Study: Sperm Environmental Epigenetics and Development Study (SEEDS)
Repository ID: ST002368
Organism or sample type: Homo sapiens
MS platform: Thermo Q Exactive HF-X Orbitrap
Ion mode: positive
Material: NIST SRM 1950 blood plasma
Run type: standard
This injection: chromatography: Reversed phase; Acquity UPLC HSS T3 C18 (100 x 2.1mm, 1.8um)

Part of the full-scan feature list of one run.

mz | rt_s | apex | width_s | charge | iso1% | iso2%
392.3523 | 864 | 5.0e6 | 6 | 1 | 26 | -
205.0860 | 864 | 2.7e6 | 8 | - | - | -
121.0285 | 864 | 2.1e6 | 8 | - | - | -
363.1114 | 864 | 1.5e6 | 6 | - | - | -
379.0838 | 864 | 1.3e6 | 6 | - | - | -
281.1722 | 864 | 1.1e6 | 8 | - | - | -
195.0650 | 864 | 9.4e5 | 13 | - | - | -
144.0657 | 864 | 2.7e5 | 13 | - | - | -
105.0398 | 864 | 2.6e5 | 68 | - | - | -
113.0962 | 864 | 2.3e5 | 22 | - | - | -
134.0356 | 866 | 1.0e6 | 387 | - | - | -
256.0060 | 866 | 6.0e5 | 147 | - | - | -
109.0762 | 866 | 3.0e5 | 518 | - | - | -
179.1056 | 866 | 2.6e5 | 25 | - | - | -
157.0253 | 866 | 2.6e5 | 14 | - | - | -
253.1409 | 866 | 2.5e5 | 13 | - | - | -
144.9922 | 866 | 2.5e5 | 8 | - | - | -
167.1058 | 866 | 2.4e5 | 39 | - | - | -
265.1772 | 867 | 1.1e6 | 6 | - | - | -
356.3522 | 867 | 1.1e6 | 6 | - | - | -
149.0168 | 867 | 4.2e5 | 36 | - | - | -
178.0106 | 867 | 2.9e5 | 59 | - | - | -
313.1621 | 867 | 2.8e5 | 27 | - | - | -
87.9607 | 867 | 2.6e5 | 22 | - | - | -
131.1181 | 867 | 2.5e5 | 28 | - | - | -
167.1063 | 867 | 2.3e5 | 25 | - | - | -
378.2403 | 869 | 1.6e6 | 5 | - | - | -
219.0163 | 869 | 1.2e6 | 192 | - | - | -
155.9560 | 869 | 7.1e5 | 178 | - | - | -
351.0905 | 869 | 5.9e5 | 42 | - | - | -
221.0117 | 869 | 5.6e5 | 144 | - | - | -
97.1013 | 869 | 2.6e5 | 22 | - | - | -
128.9639 | 869 | 2.4e5 | 12 | - | - | -
219.1744 | 870 | 7.5e6 | 5 | - | - | -
168.9892 | 870 | 5.3e5 | 176 | - | - | -
239.1632 | 872 | 8.2e6 | 6 | 1 | 15 | -
313.2736 | 872 | 4.6e6 | 8 | - | - | -
293.2084 | 872 | 3.8e6 | 6 | - | - | -
281.2474 | 872 | 3.1e6 | 8 | - | - | -
333.2034 | 872 | 1.6e6 | 6 | - | - | -
237.1484 | 872 | 1.4e6 | 6 | - | - | -
285.2423 | 872 | 1.1e6 | 5 | - | - | -
289.1773 | 874 | 1.9e6 | 8 | - | - | -
232.1070 | 874 | 1.3e6 | 5 | - | - | -
123.0442 | 874 | 6.5e5 | 9 | - | - | -
137.0661 | 874 | 2.4e5 | 21 | - | - | -
309.2034 | 875 | 1.4e6 | 6 | - | - | -
315.1566 | 877 | 7.4e5 | 16 | - | - | -
88.9532 | 877 | 4.7e5 | 152 | - | - | -
173.0067 | 877 | 3.2e5 | 25 | - | - | -
129.0304 | 878 | 1.1e7 | 6 | - | - | -
160.9488 | 878 | 5.3e5 | 174 | - | - | -
350.9873 | 878 | 3.6e5 | 19 | - | - | -
128.1072 | 878 | 2.8e5 | 81 | - | - | -
132.9584 | 880 | 1.1e7 | 41 | - | - | -
156.9530 | 880 | 1.6e6 | 430 | - | - | -
186.9910 | 880 | 4.5e5 | 200 | - | - | -
137.0963 | 880 | 2.9e5 | 33 | - | - | -
251.1977 | 880 | 2.8e5 | 16 | - | - | -
152.0708 | 880 | 2.7e5 | 32 | - | - | -
88.0394 | 880 | 2.5e5 | 29 | - | - | -
122.9750 | 882 | 1.2e7 | 38 | - | - | -
73.0649 | 882 | 1.0e7 | 167 | - | - | -
121.9874 | 882 | 9.3e6 | 228 | - | - | -
156.9562 | 882 | 3.5e6 | 166 | - | - | -
295.2242 | 882 | 3.0e6 | 8 | - | - | -
196.0139 | 882 | 1.1e6 | 226 | - | - | -
255.2318 | 882 | 1.1e6 | 10 | - | - | -
171.0096 | 882 | 8.1e5 | 112 | - | - | -
170.0965 | 882 | 3.6e5 | 126 | - | - | -
327.0080 | 882 | 2.5e5 | 10 | - | - | -
138.1279 | 882 | 2.3e5 | 14 | - | - | -
213.1849 | 883 | 9.7e5 | 6 | - | - | -
394.3680 | 883 | 4.1e5 | 6 | - | - | -
321.2035 | 883 | 3.8e5 | 53 | - | - | -
312.3624 | 885 | 4.3e5 | 10 | - | - | -
411.0939 | 886 | 3.2e6 | 6 | - | - | -
195.0868 | 886 | 4.6e5 | 30 | - | - | -
143.0681 | 886 | 3.7e5 | 118 | - | - | -
277.1802 | 886 | 2.9e5 | 16 | - | - | -
226.9620 | 886 | 2.8e5 | 21 | - | - | -
105.0398 | 886 | 2.4e5 | 35 | - | - | -
153.0056 | 888 | 6.9e6 | 253 | - | - | -
269.2085 | 888 | 2.9e6 | 6 | - | - | -
279.2320 | 888 | 1.8e6 | 6 | - | - | -
153.9589 | 888 | 1.8e6 | 192 | - | - | -
117.9822 | 888 | 1.2e6 | 242 | - | - | -
116.9482 | 888 | 5.0e5 | 275 | - | - | -
141.0774 | 888 | 4.5e5 | 316 | - | - | -
162.9071 | 888 | 4.3e5 | 86 | - | - | -
177.0213 | 888 | 4.0e5 | 178 | - | - | -
187.9822 | 888 | 3.5e5 | 70 | - | - | -
511.2832 | 888 | 3.2e5 | 33 | - | - | -
188.9792 | 888 | 2.7e5 | 30 | - | - | -
75.0999 | 888 | 2.4e5 | 19 | - | - | -
83.0604 | 889 | 1.1e7 | 111 | - | - | -
155.0012 | 889 | 2.5e6 | 129 | - | - | -
293.2085 | 889 | 2.4e6 | 6 | - | - | -
369.3515 | 889 | 2.2e6 | 30 | 1 | 33 | -
188.9824 | 889 | 1.3e6 | 156 | - | - | -
